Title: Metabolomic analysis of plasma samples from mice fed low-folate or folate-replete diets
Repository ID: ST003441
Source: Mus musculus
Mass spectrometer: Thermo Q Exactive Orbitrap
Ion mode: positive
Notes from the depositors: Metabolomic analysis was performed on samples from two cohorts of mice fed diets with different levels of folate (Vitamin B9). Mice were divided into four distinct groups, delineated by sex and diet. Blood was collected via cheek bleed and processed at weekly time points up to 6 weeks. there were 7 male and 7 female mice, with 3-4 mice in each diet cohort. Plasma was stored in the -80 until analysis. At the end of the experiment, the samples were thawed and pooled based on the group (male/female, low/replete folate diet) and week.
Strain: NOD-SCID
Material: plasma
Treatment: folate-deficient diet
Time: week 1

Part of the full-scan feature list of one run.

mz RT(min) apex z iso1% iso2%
743.541 8.18 1.0e6 - - -
743.391 8.18 3.1e5 - - -
870.844 8.18 2.9e5 - - -
123.040 8.18 1.8e5 - - -
783.507 8.18 1.7e5 - - -
344.134 8.18 1.6e5 - - -
148.097 8.20 7.4e5 - - -
197.090 8.20 5.0e5 - - -
112.076 8.20 4.0e5 - - -
803.230 8.20 3.8e5 - - -
708.087 8.20 3.5e5 - - -
873.567 8.20 2.8e5 - - -
675.490 8.20 2.7e5 - - -
870.990 8.20 2.6e5 - - -
327.008 8.20 2.1e5 - - -
742.747 8.20 2.0e5 - - -
968.028 8.20 1.8e5 - - -
834.918 8.20 1.7e5 - - -
100.076 8.20 1.7e5 - - -
830.565 8.20 1.6e5 - - -
741.046 8.20 1.3e5 - - -
676.218 8.22 6.8e5 - - -
676.357 8.22 3.6e5 - - -
826.381 8.22 3.2e5 - - -
646.993 8.22 3.0e5 - - -
773.587 8.22 2.0e5 - - -
708.182 8.24 7.4e5 - - -
708.133 8.24 5.4e5 - - -
782.672 8.24 3.8e5 - - -
646.733 8.24 3.2e5 - - -
676.174 8.26 1.1e6 - - -
708.277 8.26 8.7e5 - - -
173.092 8.26 6.3e5 - - -
874.518 8.26 3.0e5 - - -
172.067 8.26 2.9e5 - - -
742.239 8.26 2.2e5 - - -
173.154 8.26 1.5e5 - - -
149.027 8.28 9.9e5 - - -
782.779 8.28 6.5e5 - - -
874.694 8.28 4.4e5 - - -
674.853 8.28 4.3e5 - - -
889.729 8.28 3.9e5 - - -
929.239 8.28 2.4e5 - - -
619.995 8.28 2.3e5 - - -
246.181 8.28 1.9e5 - - -
826.044 8.30 4.0e5 - - -
825.989 8.30 3.7e5 3 135 -
708.036 8.30 3.3e5 - - -
343.161 8.30 2.4e5 - - -
676.129 8.32 9.8e5 - - -
708.515 8.32 6.2e5 - - -
676.311 8.32 5.8e5 - - -
826.212 8.32 5.8e5 - - -
676.038 8.32 5.2e5 - - -
781.303 8.32 2.5e5 - - -
269.111 8.32 2.1e5 - - -
826.155 8.34 6.7e5 - - -
743.841 8.34 4.3e5 - - -
826.267 8.34 4.3e5 - - -
989.034 8.34 3.7e5 - - -
213.000 8.34 2.7e5 - - -
186.124 8.34 1.4e5 - - -
743.591 8.36 8.9e5 - - -
676.082 8.36 6.7e5 - - -
988.809 8.36 5.5e5 - - -
646.907 8.36 4.8e5 - - -
871.625 8.36 3.8e5 - - -
520.275 8.36 3.3e5 2 51 -
742.138 8.36 2.7e5 - - -
826.490 8.36 2.6e5 - - -
929.675 8.36 2.6e5 - - -
743.642 8.38 1.0e6 - - -
743.691 8.38 6.8e5 - - -
853.494 8.38 5.9e5 - - -
646.776 8.38 5.6e5 - - -
743.891 8.38 5.4e5 - - -
874.753 8.38 5.1e5 - - -
988.699 8.38 4.8e5 - - -
803.290 8.38 2.4e5 - - -
853.747 8.38 2.4e5 - - -
212.013 8.38 2.2e5 - - -
676.220 8.40 6.6e5 - - -
168.077 8.40 6.1e5 - - -
988.922 8.40 5.7e5 - - -
929.365 8.40 4.0e5 - - -
889.930 8.40 3.6e5 - - -
853.310 8.40 2.5e5 - - -
874.989 8.40 2.4e5 - - -
706.847 8.40 2.4e5 - - -
889.831 8.40 2.2e5 2 115 -
683.268 8.40 2.0e5 - - -
758.886 8.40 1.9e5 - - -
205.068 8.42 8.8e5 - - -
782.622 8.42 6.7e5 - - -
348.176 8.42 4.7e5 - - -
743.441 8.42 4.7e5 - - -
826.433 8.42 4.0e5 - - -
706.988 8.42 3.1e5 - - -
169.036 8.42 2.8e5 - - -
184.064 8.42 2.7e5 - - -
743.742 8.44 7.2e5 - - -
247.058 8.44 6.4e5 - - -
708.420 8.44 6.0e5 - - -
334.140 8.44 4.7e5 - - -
893.434 8.44 3.5e5 - - -
742.239 8.44 2.6e5 - - -
269.040 8.44 2.1e5 - - -
910.394 8.46 3.2e5 - - -
853.682 8.46 2.5e5 - - -
708.609 8.46 2.1e5 - - -
675.993 8.47 4.7e5 - - -
853.431 8.47 4.6e5 - - -
139.050 8.47 4.1e5 - - -
803.173 8.47 4.0e5 - - -
853.556 8.47 2.9e5 - - -
346.160 8.47 2.1e5 - - -
782.937 8.49 5.5e5 - - -
874.869 8.49 4.5e5 - - -
271.092 8.49 4.4e5 - - -
676.402 8.49 4.2e5 - - -
87.399 8.49 3.8e5 - - -
825.989 8.49 3.6e5 - - -
715.709 8.49 3.0e5 - - -
890.031 8.49 3.0e5 - - -
824.545 8.49 3.0e5 - - -
864.575 8.49 2.5e5 - - -
750.344 8.49 2.3e5 - - -
260.124 8.49 1.8e5 - - -
988.589 8.51 5.7e5 - - -
203.015 8.51 4.4e5 - - -
826.380 8.51 4.3e5 - - -
742.192 8.51 3.9e5 - - -
181.033 8.51 3.2e5 - - -
127.050 8.51 3.2e5 - - -
203.103 8.51 2.5e5 - - -
892.859 8.51 2.4e5 - - -
188.103 8.51 2.3e5 - - -
86.060 8.51 1.5e5 - - -
262.128 8.53 5.8e5 - - -
803.349 8.53 4.4e5 - - -
826.269 8.53 3.8e5 - - -
90.055 8.53 3.5e5 - - -
875.128 8.53 3.3e5 - - -
683.223 8.53 2.7e5 - - -
230.102 8.53 2.2e5 - - -
800.615 8.53 2.0e5 - - -
176.128 8.53 1.6e5 - - -
132.102 8.53 1.6e5 - - -
148.097 8.55 6.5e5 - - -
874.811 8.55 5.6e5 - - -
134.081 8.55 5.2e5 - - -
743.943 8.55 3.2e5 - - -
219.027 8.55 2.1e5 - - -
751.343 8.55 1.8e5 - - -
230.122 8.55 1.5e5 - - -
126.091 8.55 1.5e5 - - -
212.084 8.57 5.5e5 - - -
132.066 8.57 5.3e5 - - -
87.399 8.57 4.3e5 - - -
247.140 8.57 3.7e5 - - -
317.174 8.57 2.6e5 - - -
975.067 8.57 2.1e5 - - -
715.760 8.59 3.3e5 - - -
782.991 8.59 3.2e5 - - -
744.535 8.59 2.7e5 - - -
257.149 8.59 1.6e5 - - -
874.575 8.61 3.9e5 - - -
751.594 8.61 3.2e5 - - -
836.545 8.61 2.9e5 - - -
303.118 8.61 2.3e5 - - -
126.895 8.61 1.8e5 - - -
385.003 8.61 1.8e5 - - -
202.180 8.61 1.8e5 - - -
714.281 8.61 1.3e5 - - -
744.631 8.63 7.0e5 - - -
154.098 8.63 2.1e5 - - -
313.176 8.63 1.5e5 - - -
705.581 8.63 1.4e5 - - -
744.727 8.65 4.6e5 - - -
295.129 8.65 3.3e5 - - -
169.036 8.65 2.9e5 - - -
186.124 8.65 1.4e5 - - -
248.170 8.65 1.3e5 - - -
380.048 8.67 8.3e5 - - -
781.813 8.67 5.1e5 - - -
248.113 8.67 4.1e5 - - -
313.983 8.67 3.5e5 - - -
322.107 8.67 2.2e5 - - -
303.073 8.69 6.7e5 - - -
744.585 8.69 3.8e5 - - -
304.075 8.69 2.7e5 - - -
682.039 8.69 2.3e5 - - -
304.067 8.71 3.7e5 - - -
489.124 8.71 2.8e5 - - -
826.268 8.73 5.2e5 - - -
853.308 8.73 1.8e5 - - -
446.053 8.75 1.0e6 - - -
444.056 8.75 9.7e5 - - -
336.053 8.75 5.9e5 - - -
490.120 8.75 5.3e5 - - -
